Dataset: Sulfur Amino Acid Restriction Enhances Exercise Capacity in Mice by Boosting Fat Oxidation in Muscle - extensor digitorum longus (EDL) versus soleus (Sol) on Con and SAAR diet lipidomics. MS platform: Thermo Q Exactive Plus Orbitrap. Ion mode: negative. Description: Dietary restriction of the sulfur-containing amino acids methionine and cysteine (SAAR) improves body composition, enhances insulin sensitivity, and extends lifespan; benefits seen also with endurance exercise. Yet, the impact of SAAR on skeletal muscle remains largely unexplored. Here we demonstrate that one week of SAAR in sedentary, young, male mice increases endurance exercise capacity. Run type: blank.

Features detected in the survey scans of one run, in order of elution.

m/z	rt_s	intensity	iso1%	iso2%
259.155	952	2.9e4	-	-
745.708	952	2.8e4	-	-
295.155	952	2.4e4	-	-
777.620	952	2.4e4	-	-
281.176	954	3.3e4	-	-
758.954	954	3.3e4	-	-
663.969	954	3.2e4	-	-
255.124	954	3.0e4	-	-
387.203	954	2.9e4	-	-
439.379	954	2.5e4	-	-
301.166	954	2.5e4	-	-
819.792	955	5.8e4	64	-
730.532	955	5.6e4	-	-
495.442	955	3.9e4	-	-
301.129	955	3.5e4	-	-
686.569	955	2.9e4	-	-
301.145	955	2.9e4	-	-
423.421	955	2.9e4	-	-
280.958	956	5.7e4	-	-
677.544	956	5.7e4	-	-
847.823	956	4.9e4	-	-
646.953	956	3.9e4	-	-
665.356	956	3.7e4	-	-
201.077	956	2.3e4	-	-
323.004	958	5.1e4	-	-
699.478	958	4.9e4	-	-
851.535	958	4.8e4	80	-
696.551	958	3.0e4	-	-
734.939	958	2.5e4	-	-
331.176	958	2.2e4	-	-
738.661	961	4.4e4	-	-
781.585	961	3.7e4	-	-
207.103	961	2.7e4	-	-
766.613	961	2.6e4	-	-
476.338	961	2.5e4	-	-
651.521	962	4.6e4	-	-
719.692	962	2.8e4	-	-
553.911	964	3.4e4	-	-
271.835	964	3.3e4	-	-
519.149	964	3.0e4	-	-
